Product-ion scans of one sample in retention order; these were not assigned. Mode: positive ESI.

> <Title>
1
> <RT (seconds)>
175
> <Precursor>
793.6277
m/z & height \\
793.627 & 40 \\
408.308 & 100 \\
406.294 & 11 \\
362.304 & 12 \\
266.173 & 14 \\
250.178 & 30 \\
222.184 & 3 \\
221.175 & 30 \\

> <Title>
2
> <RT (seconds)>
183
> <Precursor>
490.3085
m/z & height \\
473.394 & 62 \\
473.154 & 9 \\
455.342 & 14 \\
431.401 & 7 \\
408.306 & 100 \\
406.300 & 20 \\
362.298 & 25 \\
266.171 & 32 \\
250.179 & 59 \\
221.174 & 48 \\
210.190 & 8 \\
207.096 & 32 \\
192.132 & 10 \\
165.088 & 10 \\
104.994 & 8 \\
104.068 & 9 \\
100.114 & 31 \\
81.020 & 9 \\

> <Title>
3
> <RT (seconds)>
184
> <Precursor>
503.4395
m/z & height \\
503.432 & 12 \\
443.266 & 100 \\
441.206 & 4 \\
383.247 & 13 \\
323.227 & 5 \\
309.210 & 48 \\
118.123 & 17 \\
118.087 & 3 \\

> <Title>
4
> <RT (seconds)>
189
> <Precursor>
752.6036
m/z & height \\
752.602 & 32 \\
690.496 & 4 \\
408.308 & 100 \\
362.303 & 14 \\
266.172 & 11 \\
250.177 & 26 \\
249.206 & 4 \\
221.174 & 34 \\
220.166 & 4 \\

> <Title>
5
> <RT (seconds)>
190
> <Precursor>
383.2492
m/z & height \\
383.253 & 35 \\
341.238 & 7 \\
325.287 & 3 \\
324.229 & 3 \\
323.225 & 100 \\
309.205 & 4 \\

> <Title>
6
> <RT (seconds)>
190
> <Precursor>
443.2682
m/z & height \\
383.245 & 34 \\
341.238 & 3 \\
323.226 & 100 \\
309.210 & 85 \\

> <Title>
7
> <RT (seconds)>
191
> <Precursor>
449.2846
m/z & height \\
449.284 & 43 \\
389.262 & 24 \\
367.281 & 100 \\
104.993 & 7 \\
59.063 & 12 \\

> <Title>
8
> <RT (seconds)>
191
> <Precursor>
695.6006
m/z & height \\
695.600 & 38 \\
580.534 & 7 \\
351.308 & 100 \\

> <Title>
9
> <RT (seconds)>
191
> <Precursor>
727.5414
m/z & height \\
727.540 & 14 \\
667.515 & 100 \\
607.496 & 6 \\
443.267 & 19 \\
383.248 & 5 \\
323.227 & 5 \\
309.208 & 11 \\

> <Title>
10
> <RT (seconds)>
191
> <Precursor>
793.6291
m/z & height \\
793.626 & 60 \\
408.308 & 100 \\
362.303 & 20 \\
294.167 & 5 \\
266.173 & 20 \\
250.178 & 41 \\
249.168 & 6 \\
222.182 & 5 \\
221.175 & 54 \\
220.167 & 7 \\
206.151 & 3 \\

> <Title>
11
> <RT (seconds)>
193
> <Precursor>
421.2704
m/z & height \\
421.275 & 100 \\
403.240 & 7 \\
383.242 & 4 \\
379.219 & 4 \\
361.089 & 8 \\
356.086 & 4 \\
339.211 & 13 \\
338.143 & 8 \\
326.041 & 6 \\
309.206 & 4 \\
300.981 & 6 \\
169.026 & 96 \\
112.999 & 29 \\
109.098 & 6 \\
95.087 & 3 \\
88.114 & 37 \\
59.064 & 7 \\

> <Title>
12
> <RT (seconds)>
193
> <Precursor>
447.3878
m/z & height \\
447.385 & 100 \\
429.372 & 5 \\
412.357 & 1 \\
412.314 & 1 \\
389.289 & 3 \\
387.236 & 7 \\
387.206 & 1 \\
327.290 & 1 \\
327.215 & 6 \\
228.187 & 4 \\
212.176 & 2 \\
165.087 & 2 \\
149.017 & 1 \\
62.063 & 5 \\
61.081 & 2 \\
60.083 & 3 \\
60.065 & 4 \\
59.063 & 18 \\

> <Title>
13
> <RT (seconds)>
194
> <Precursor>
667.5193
m/z & height \\
667.516 & 100 \\
650.523 & 9 \\
611.277 & 47 \\
611.252 & 7 \\
607.508 & 16 \\
607.483 & 7 \\
409.325 & 6 \\
408.095 & 8 \\
407.095 & 11 \\
353.043 & 10 \\
352.044 & 35 \\
351.029 & 7 \\
334.309 & 21 \\
323.223 & 18 \\
317.289 & 12 \\
309.219 & 11 \\
282.197 & 13 \\
184.069 & 6 \\

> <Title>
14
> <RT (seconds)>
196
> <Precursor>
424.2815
m/z & height \\
424.284 & 100 \\
407.344 & 5 \\
323.228 & 6 \\
310.138 & 2 \\
282.149 & 2 \\
266.164 & 4 \\
266.152 & 11 \\
239.150 & 6 \\
237.149 & 58 \\
222.125 & 4 \\
96.994 & 2 \\

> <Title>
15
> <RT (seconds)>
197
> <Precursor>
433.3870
m/z & height \\
433.391 & 100 \\
416.301 & 4 \\
416.271 & 12 \\
416.230 & 24 \\
415.358 & 7 \\
415.326 & 3 \\
398.339 & 9 \\
373.265 & 10 \\
341.310 & 57 \\
278.177 & 4 \\
245.192 & 16 \\
234.200 & 15 \\
230.200 & 3 \\
198.187 & 5 \\
137.134 & 4 \\
100.112 & 13 \\
89.061 & 12 \\
59.068 & 5 \\

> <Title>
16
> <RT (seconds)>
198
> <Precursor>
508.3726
m/z & height \\
508.377 & 100 \\
491.402 & 4 \\
491.292 & 6 \\
490.339 & 8 \\
455.302 & 5 \\
448.246 & 5 \\
118.122 & 24 \\
117.105 & 1 \\
107.968 & 2 \\
88.113 & 43 \\
88.076 & 2 \\

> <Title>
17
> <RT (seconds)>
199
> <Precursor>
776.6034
m/z & height \\
776.599 & 51 \\
716.476 & 8 \\
391.285 & 100 \\
279.160 & 14 \\
261.150 & 8 \\
233.205 & 3 \\
228.193 & 3 \\
167.034 & 9 \\
149.024 & 25 \\
113.135 & 5 \\
111.093 & 7 \\

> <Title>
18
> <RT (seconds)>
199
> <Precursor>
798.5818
m/z & height \\
798.589 & 100 \\
780.568 & 4 \\
763.454 & 4 \\
413.265 & 57 \\
408.308 & 92 \\
391.284 & 82 \\
362.304 & 8 \\
362.288 & 3 \\
294.167 & 6 \\
279.158 & 5 \\
266.170 & 13 \\
261.143 & 4 \\
250.178 & 37 \\
249.171 & 3 \\
221.174 & 37 \\
149.023 & 13 \\
133.143 & 7 \\
132.140 & 10 \\

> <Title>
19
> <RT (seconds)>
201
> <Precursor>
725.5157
m/z & height \\
725.517 & 100 \\
717.010 & 4 \\
693.523 & 2 \\
665.364 & 5 \\
665.340 & 2 \\
665.308 & 2 \\
609.284 & 14 \\
609.264 & 4 \\
553.208 & 4 \\
501.233 & 2 \\
413.268 & 6 \\
407.096 & 4 \\
391.283 & 2 \\
351.040 & 7 \\
335.127 & 14 \\
209.176 & 3 \\
184.073 & 2 \\
59.063 & 3 \\

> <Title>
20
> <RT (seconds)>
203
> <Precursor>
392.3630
m/z & height \\
392.366 & 6 \\
280.162 & 10 \\
279.160 & 4 \\
168.038 & 7 \\
167.034 & 12 \\
150.027 & 52 \\
149.023 & 100 \\
71.088 & 4 \\
59.064 & 9 \\

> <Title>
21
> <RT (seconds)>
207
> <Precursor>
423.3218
m/z & height \\
406.353 & 44 \\
405.367 & 53 \\
388.366 & 17 \\
388.334 & 26 \\
387.356 & 10 \\
382.238 & 13 \\
370.359 & 23 \\
365.325 & 21 \\
363.276 & 16 \\
363.225 & 100 \\
361.214 & 18 \\
339.189 & 9 \\
235.186 & 10 \\
214.992 & 47 \\
195.095 & 9 \\
145.103 & 12 \\
114.100 & 8 \\
114.091 & 15 \\

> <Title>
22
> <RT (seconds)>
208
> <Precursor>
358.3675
m/z & height \\
358.368 & 100 \\
341.318 & 3 \\
341.271 & 2 \\
341.092 & 52 \\
340.361 & 5 \\
323.314 & 18 \\
317.320 & 4 \\
256.967 & 6 \\
229.034 & 2 \\
215.030 & 2 \\

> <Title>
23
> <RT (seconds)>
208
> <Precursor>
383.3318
m/z & height \\
383.331 & 100 \\
366.303 & 2 \\
366.209 & 1 \\
365.363 & 2 \\
365.307 & 4 \\
347.320 & 1 \\
325.291 & 4 \\
323.222 & 1 \\
302.265 & 1 \\
297.167 & 1 \\
257.233 & 1 \\
253.195 & 1 \\
157.102 & 1 \\
121.099 & 1 \\
89.118 & 1 \\
81.071 & 2 \\
74.098 & 13 \\
59.063 & 2 \\

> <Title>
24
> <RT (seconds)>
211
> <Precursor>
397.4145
m/z & height \\
397.413 & 19 \\
88.113 & 100 \\
88.076 & 6 \\

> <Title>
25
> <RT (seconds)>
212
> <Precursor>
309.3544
m/z & height \\
292.269 & 57 \\
292.197 & 57 \\
291.270 & 38 \\
267.170 & 91 \\
237.171 & 51 \\
226.118 & 100 \\
225.161 & 83 \\
225.098 & 25 \\

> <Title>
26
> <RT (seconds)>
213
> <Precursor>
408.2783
m/z & height \\
408.278 & 74 \\
391.284 & 62 \\
348.257 & 38 \\
346.244 & 4 \\
279.160 & 10 \\
261.148 & 3 \\
167.034 & 15 \\
149.024 & 100 \\

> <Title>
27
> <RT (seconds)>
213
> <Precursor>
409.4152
m/z & height \\
409.414 & 38 \\
392.289 & 100 \\
367.274 & 3 \\
349.261 & 44 \\
348.250 & 3 \\
347.245 & 6 \\
345.235 & 4 \\
280.164 & 13 \\
279.157 & 7 \\
262.151 & 4 \\
195.122 & 5 \\
168.037 & 9 \\
167.037 & 14 \\
150.027 & 48 \\
149.023 & 93 \\
121.026 & 3 \\
100.114 & 61 \\
71.089 & 4 \\

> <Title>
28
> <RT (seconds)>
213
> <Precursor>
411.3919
m/z & height \\
394.388 & 6 \\
394.370 & 4 \\
394.296 & 9 \\
393.292 & 3 \\
351.162 & 3 \\
348.262 & 3 \\
348.248 & 6 \\
310.310 & 21 \\
293.281 & 6 \\
149.026 & 5 \\
102.130 & 100 \\
102.093 & 84 \\
101.116 & 8 \\
100.113 & 6 \\
88.113 & 4 \\
60.084 & 3 \\
60.046 & 5 \\
59.069 & 3 \\

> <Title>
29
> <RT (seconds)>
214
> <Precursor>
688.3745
m/z & height \\
688.367 & 100 \\
671.341 & 62 \\
628.196 & 3 \\
551.283 & 45 \\
549.266 & 12 \\
511.263 & 2 \\
511.243 & 4 \\
503.301 & 2 \\
431.228 & 25 \\
413.216 & 3 \\
411.202 & 3 \\
403.206 & 3 \\
395.208 & 3 \\
381.188 & 2 \\
379.321 & 3 \\
285.169 & 7 \\
271.134 & 3 \\
105.072 & 6 \\

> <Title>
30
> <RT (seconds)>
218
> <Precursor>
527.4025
m/z & height \\
527.403 & 100 \\
525.722 & 1 \\
519.394 & 2 \\
518.889 & 36 \\
510.383 & 4 \\
492.395 & 1 \\
459.279 & 3 \\
421.271 & 1 \\
392.748 & 3 \\
384.238 & 5 \\
381.298 & 2 \\
341.340 & 3 \\
221.139 & 3 \\
199.124 & 1 \\
177.111 & 4 \\
155.098 & 2 \\
133.086 & 8 \\
89.062 & 5 \\

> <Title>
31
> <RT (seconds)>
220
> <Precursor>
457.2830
m/z & height \\
457.282 & 100 \\
401.226 & 10 \\
397.262 & 15 \\
323.226 & 86 \\

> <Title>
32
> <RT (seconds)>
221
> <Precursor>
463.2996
m/z & height \\
463.299 & 61 \\
446.115 & 3 \\
445.369 & 8 \\
403.281 & 21 \\
381.297 & 100 \\
329.239 & 7 \\
104.993 & 7 \\

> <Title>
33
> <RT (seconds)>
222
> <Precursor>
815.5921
m/z & height \\
815.593 & 100 \\
797.557 & 4 \\
755.570 & 22 \\
681.547 & 3 \\
681.524 & 3 \\
663.519 & 5 \\
630.570 & 3 \\
489.305 & 3 \\
457.284 & 59 \\
415.272 & 8 \\
414.271 & 7 \\
413.270 & 4 \\
397.263 & 5 \\
323.230 & 10 \\
184.073 & 3 \\

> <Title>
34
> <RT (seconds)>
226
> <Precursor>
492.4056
m/z & height \\
492.403 & 87 \\
475.407 & 5 \\
475.296 & 59 \\
434.294 & 9 \\
419.235 & 27 \\
374.270 & 6 \\
363.172 & 36 \\
358.314 & 8 \\
358.302 & 4 \\
307.111 & 13 \\
251.045 & 11 \\
149.025 & 5 \\
102.129 & 100 \\
101.109 & 7 \\
100.111 & 3 \\

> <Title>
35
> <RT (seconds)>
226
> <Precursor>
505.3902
m/z & height \\
505.397 & 44 \\
496.878 & 17 \\
488.444 & 5 \\
488.345 & 9 \\
470.375 & 3 \\
447.385 & 72 \\
429.377 & 29 \\
422.265 & 4 \\
418.226 & 4 \\
413.258 & 3 \\
374.282 & 4 \\
196.163 & 4 \\
170.129 & 3 \\
165.091 & 100 \\
133.089 & 7 \\
88.112 & 5 \\
71.093 & 3 \\
59.063 & 12 \\

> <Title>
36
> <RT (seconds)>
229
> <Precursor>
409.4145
m/z & height \\
409.416 & 12 \\
392.286 & 100 \\
391.278 & 3 \\
280.165 & 12 \\
279.153 & 5 \\
262.152 & 6 \\
168.036 & 6 \\
167.033 & 12 \\
150.026 & 42 \\
149.023 & 74 \\
113.133 & 4 \\
74.099 & 18 \\
71.088 & 3 \\

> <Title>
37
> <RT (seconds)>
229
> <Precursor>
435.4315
m/z & height \\
435.431 & 100 \\
418.342 & 4 \\
400.328 & 28 \\
375.277 & 45 \\
374.272 & 14 \\
352.203 & 4 \\
323.222 & 7 \\
317.177 & 6 \\
100.112 & 93 \\
88.113 & 8 \\
83.089 & 5 \\

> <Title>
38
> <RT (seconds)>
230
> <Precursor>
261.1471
m/z & height \\
243.103 & 9 \\
220.058 & 8 \\
219.125 & 22 \\
219.071 & 8 \\
219.056 & 22 \\
201.059 & 28 \\
201.026 & 9 \\
184.101 & 7 \\
160.036 & 18 \\
160.003 & 23 \\
159.030 & 32 \\
158.995 & 34 \\
142.038 & 13 \\
141.003 & 21 \\
140.000 & 19 \\
99.980 & 37 \\
98.977 & 100 \\
88.112 & 18 \\

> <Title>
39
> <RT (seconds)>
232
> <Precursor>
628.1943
m/z & height \\
628.194 & 82 \\
611.169 & 8 \\
593.155 & 6 \\
445.120 & 28 \\
429.090 & 14 \\
371.102 & 100 \\
355.070 & 78 \\
341.020 & 14 \\
297.083 & 8 \\
281.050 & 16 \\
266.999 & 15 \\
241.072 & 5 \\
223.063 & 22 \\
207.031 & 6 \\

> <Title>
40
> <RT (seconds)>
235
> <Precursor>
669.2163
m/z & height \\
669.225 & 100 \\
651.133 & 1 \\
625.301 & 1 \\
609.233 & 3 \\
609.197 & 1 \\
609.069 & 2 \\
608.975 & 2 \\
606.966 & 1 \\
606.922 & 3 \\
548.845 & 1 \\
546.978 & 1 \\
545.049 & 1 \\
502.880 & 2 \\
413.263 & 4 \\
279.165 & 1 \\
279.096 & 5 \\
184.075 & 2 \\
59.063 & 13 \\

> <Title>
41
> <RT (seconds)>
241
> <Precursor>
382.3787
m/z & height \\
382.379 & 89 \\
365.307 & 3 \\
324.318 & 4 \\
88.113 & 5 \\
59.063 & 100 \\

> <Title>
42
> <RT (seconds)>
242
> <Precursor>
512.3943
m/z & height \\
495.389 & 16 \\
452.378 & 33 \\
435.346 & 100 \\
417.338 & 57 \\
399.322 & 15 \\
379.280 & 16 \\
337.239 & 14 \\
333.241 & 9 \\
327.200 & 68 \\
319.223 & 9 \\
309.207 & 11 \\
305.287 & 10 \\
305.214 & 12 \\
295.189 & 10 \\
291.191 & 19 \\
211.098 & 17 \\
177.116 & 10 \\
133.086 & 17 \\

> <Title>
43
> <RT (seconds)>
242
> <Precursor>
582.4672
m/z & height \\
565.522 & 22 \\
565.317 & 4 \\
564.466 & 7 \\
564.451 & 4 \\
520.268 & 9 \\
519.490 & 100 \\
471.392 & 18 \\
467.409 & 4 \\
467.385 & 18 \\
413.262 & 13 \\
252.199 & 7 \\
228.196 & 9 \\
227.215 & 8 \\
210.187 & 18 \\
88.112 & 39 \\
85.105 & 3 \\

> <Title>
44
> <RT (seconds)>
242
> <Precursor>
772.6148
m/z & height \\
772.612 & 100 \\
755.593 & 7 \\
755.569 & 6 \\
754.537 & 53 \\
737.570 & 4 \\
413.277 & 2 \\
184.073 & 22 \\

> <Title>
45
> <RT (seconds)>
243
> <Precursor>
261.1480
m/z & height \\
244.190 & 13 \\
244.138 & 10 \\
243.220 & 31 \\
226.149 & 25 \\
220.051 & 24 \\
201.188 & 12 \\
201.100 & 12 \\
201.066 & 44 \\
178.049 & 8 \\
160.032 & 15 \\
160.001 & 58 \\
159.035 & 17 \\
158.996 & 29 \\
141.007 & 32 \\
140.003 & 30 \\
114.057 & 18 \\
99.981 & 43 \\
98.976 & 100 \\

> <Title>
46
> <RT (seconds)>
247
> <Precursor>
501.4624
m/z & height \\
501.457 & 100 \\
483.348 & 4 \\
111.094 & 3 \\
88.113 & 87 \\
88.075 & 5 \\

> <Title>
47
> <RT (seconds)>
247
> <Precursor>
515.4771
m/z & height \\
515.478 & 77 \\
480.359 & 9 \\
455.227 & 7 \\
442.304 & 9 \\
414.277 & 13 \\
413.276 & 6 \\
335.276 & 16 \\
221.186 & 3 \\
125.104 & 18 \\
125.079 & 5 \\
102.128 & 100 \\
101.106 & 21 \\
100.110 & 5 \\
59.065 & 3 \\

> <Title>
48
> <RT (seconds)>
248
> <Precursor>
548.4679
m/z & height \\
548.467 & 100 \\
531.399 & 9 \\
531.310 & 6 \\
531.276 & 1 \\
513.455 & 2 \\
513.418 & 3 \\
507.204 & 1 \\
489.262 & 5 \\
475.400 & 2 \\
383.352 & 2 \\
383.331 & 2 \\
369.339 & 2 \\
317.106 & 1 \\
204.982 & 2 \\
183.136 & 2 \\
165.089 & 2 \\
111.091 & 2 \\
88.113 & 30 \\

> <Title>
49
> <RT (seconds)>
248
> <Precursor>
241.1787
m/z & height \\
224.120 & 5 \\
223.140 & 7 \\
200.060 & 16 \\
200.023 & 8 \\
181.024 & 12 \\
180.978 & 51 \\
159.033 & 20 \\
158.996 & 17 \\
140.003 & 43 \\
98.976 & 100 \\
59.065 & 4 \\

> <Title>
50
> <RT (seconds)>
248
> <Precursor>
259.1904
m/z & height \\
242.254 & 4 \\
242.163 & 11 \\
242.133 & 27 \\
223.173 & 8 \\
217.158 & 21 \\
200.123 & 7 \\
200.062 & 12 \\
199.031 & 22 \\
181.014 & 5 \\
158.076 & 4 \\
158.010 & 100 \\
138.967 & 8 \\
98.978 & 39 \\
98.973 & 18 \\
88.116 & 7 \\
88.107 & 12 \\
59.065 & 8 \\
59.059 & 4 \\

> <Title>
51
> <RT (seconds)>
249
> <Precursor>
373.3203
m/z & height \\
373.319 & 100 \\
356.271 & 6 \\
356.108 & 17 \\
355.234 & 7 \\
338.345 & 5 \\
271.940 & 19 \\
261.199 & 8 \\
261.190 & 5 \\
260.190 & 11 \\
245.223 & 6 \\
242.181 & 11 \\
149.067 & 7 \\
148.066 & 5 \\
131.058 & 11 \\
130.054 & 14 \\
129.054 & 17 \\
88.113 & 15 \\
59.062 & 11 \\

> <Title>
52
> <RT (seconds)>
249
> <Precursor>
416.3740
m/z & height \\
416.374 & 100 \\
399.345 & 25 \\
399.260 & 8 \\
399.237 & 5 \\
371.304 & 4 \\
333.162 & 1 \\
299.156 & 9 \\
273.199 & 3 \\
255.193 & 4 \\
199.075 & 4 \\
88.116 & 10 \\
59.062 & 1 \\
57.070 & 2 \\

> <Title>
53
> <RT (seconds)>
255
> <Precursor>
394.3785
m/z & height \\
394.378 & 100 \\
377.326 & 28 \\
377.267 & 5 \\
377.243 & 3 \\
359.252 & 3 \\
335.181 & 4 \\
311.195 & 3 \\
311.159 & 3 \\
282.163 & 3 \\
195.121 & 26 \\
152.030 & 8 \\
151.029 & 21 \\
150.025 & 19 \\
149.026 & 14 \\
133.083 & 4 \\
89.064 & 5 \\
88.114 & 3 \\
59.064 & 69 \\

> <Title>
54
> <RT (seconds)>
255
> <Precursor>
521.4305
m/z & height \\
521.430 & 100 \\
504.327 & 1 \\
504.293 & 1 \\
463.384 & 1 \\
445.362 & 1 \\
388.338 & 1 \\
223.065 & 1 \\
165.084 & 1 \\
154.120 & 1 \\
133.092 & 1 \\
131.080 & 1 \\
60.070 & 1 \\
59.063 & 14 \\

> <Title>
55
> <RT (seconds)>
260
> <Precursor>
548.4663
m/z & height \\
548.464 & 100 \\
531.378 & 3 \\
518.314 & 8 \\
518.292 & 5 \\
512.353 & 4 \\
502.427 & 4 \\
489.242 & 6 \\
467.380 & 3 \\
458.294 & 81 \\
390.334 & 8 \\
360.321 & 23 \\
237.110 & 3 \\
181.086 & 4 \\
180.976 & 5 \\
88.113 & 40 \\

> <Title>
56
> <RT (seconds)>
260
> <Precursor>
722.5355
m/z & height \\
722.536 & 100 \\
714.034 & 1 \\
635.477 & 1 \\
632.515 & 1 \\
607.517 & 4 \\
607.480 & 1 \\
496.356 & 1 \\
411.308 & 1 \\
370.355 & 2 \\
353.120 & 1 \\
351.345 & 3 \\
350.356 & 1 \\
350.336 & 4 \\
233.166 & 1 \\
231.198 & 1 \\
184.073 & 14 \\
173.148 & 2 \\
115.114 & 1 \\

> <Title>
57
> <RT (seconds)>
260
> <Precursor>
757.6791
m/z & height \\
757.679 & 24 \\
390.335 & 100 \\
360.324 & 19 \\

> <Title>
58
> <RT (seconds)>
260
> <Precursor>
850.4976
m/z & height \\
850.498 & 35 \\
833.472 & 19 \\
832.558 & 8 \\
599.503 & 100 \\

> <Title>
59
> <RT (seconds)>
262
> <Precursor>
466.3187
m/z & height \\
466.324 & 19 \\
436.308 & 100 \\
425.263 & 15 \\
413.285 & 4 \\
413.267 & 10 \\
377.293 & 5 \\
376.291 & 40 \\
374.272 & 5 \\
129.103 & 3 \\

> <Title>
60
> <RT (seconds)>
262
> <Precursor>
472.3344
m/z & height \\
455.324 & 7 \\
437.417 & 14 \\
437.389 & 14 \\
437.365 & 14 \\
436.316 & 8 \\
436.298 & 29 \\
414.266 & 32 \\
413.268 & 16 \\
412.267 & 51 \\
390.331 & 100 \\
376.311 & 7 \\
376.288 & 30 \\
360.328 & 25 \\
360.314 & 15 \\
134.145 & 5 \\
132.137 & 10 \\
104.989 & 8 \\
88.116 & 8 \\

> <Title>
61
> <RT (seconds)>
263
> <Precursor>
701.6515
m/z & height \\
684.450 & 21 \\
496.412 & 68 \\
400.242 & 51 \\
390.330 & 43 \\
369.030 & 12 \\
368.013 & 18 \\
364.328 & 25 \\
364.269 & 16 \\
363.335 & 50 \\
362.332 & 96 \\
361.329 & 44 \\
360.340 & 23 \\
360.319 & 25 \\
311.236 & 11 \\
251.045 & 13 \\
227.135 & 12 \\
185.078 & 15 \\
184.075 & 100 \\

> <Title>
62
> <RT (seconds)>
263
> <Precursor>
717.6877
m/z & height \\
717.683 & 100 \\
699.516 & 15 \\
687.673 & 30 \\
386.002 & 23 \\
313.273 & 8 \\
184.073 & 35 \\

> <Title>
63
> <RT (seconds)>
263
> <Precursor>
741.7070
m/z & height \\
625.229 & 100 \\
558.457 & 41 \\
404.313 & 46 \\
385.341 & 34 \\
350.355 & 86 \\
338.345 & 74 \\
184.074 & 35 \\

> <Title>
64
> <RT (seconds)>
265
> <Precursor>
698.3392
m/z & height \\
625.251 & 4 \\
361.328 & 98 \\
360.324 & 100 \\

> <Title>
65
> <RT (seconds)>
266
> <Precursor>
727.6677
m/z & height \\
390.336 & 100 \\
390.292 & 10 \\
374.321 & 8 \\
360.326 & 39 \\
360.305 & 6 \\

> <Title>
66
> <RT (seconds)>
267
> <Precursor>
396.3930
m/z & height \\
396.396 & 67 \\
338.343 & 39 \\
321.314 & 5 \\
59.064 & 100 \\

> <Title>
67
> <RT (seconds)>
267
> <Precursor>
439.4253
m/z & height \\
439.426 & 65 \\
338.343 & 40 \\
321.316 & 4 \\
102.130 & 5 \\
102.093 & 100 \\
60.048 & 7 \\

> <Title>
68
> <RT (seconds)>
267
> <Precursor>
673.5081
m/z & height \\
656.636 & 21 \\
639.605 & 17 \\
638.622 & 10 \\
338.342 & 32 \\
336.327 & 62 \\
321.315 & 5 \\
319.302 & 16 \\
303.301 & 3 \\
301.291 & 12 \\
184.074 & 100 \\

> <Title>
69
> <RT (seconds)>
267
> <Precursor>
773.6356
m/z & height \\
773.644 & 78 \\
436.310 & 100 \\
376.289 & 11 \\

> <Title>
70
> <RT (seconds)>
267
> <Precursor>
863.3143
m/z & height \\
863.313 & 51 \\
695.152 & 8 \\
694.648 & 100 \\
526.484 & 7 \\
525.982 & 90 \\
357.315 & 34 \\

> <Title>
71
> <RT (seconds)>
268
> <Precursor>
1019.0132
m/z & height \\
1019.020 & 19 \\
681.685 & 99 \\
344.351 & 100 \\
343.348 & 3 \\

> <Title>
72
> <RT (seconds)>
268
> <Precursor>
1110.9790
m/z & height \\
1110.979 & 55 \\
773.644 & 100 \\
436.310 & 67 \\
376.287 & 4 \\

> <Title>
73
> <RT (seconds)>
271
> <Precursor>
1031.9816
m/z & height \\
1031.980 & 32 \\
863.816 & 4 \\
863.314 & 76 \\
695.145 & 5 \\
694.648 & 100 \\
525.980 & 64 \\
357.315 & 14 \\

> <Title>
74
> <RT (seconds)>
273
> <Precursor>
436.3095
m/z & height \\
436.311 & 100 \\
419.387 & 14 \\
419.314 & 9 \\
401.384 & 1 \\
391.284 & 16 \\
376.288 & 39 \\
374.273 & 4 \\
279.160 & 2 \\
167.034 & 3 \\
149.023 & 15 \\
98.977 & 1 \\
71.088 & 1 \\

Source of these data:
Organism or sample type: Homo sapiens
Material: cultured cells
Genotype: ACADM knockdown (shACADM6)
Strain: GSC 8-11
Title: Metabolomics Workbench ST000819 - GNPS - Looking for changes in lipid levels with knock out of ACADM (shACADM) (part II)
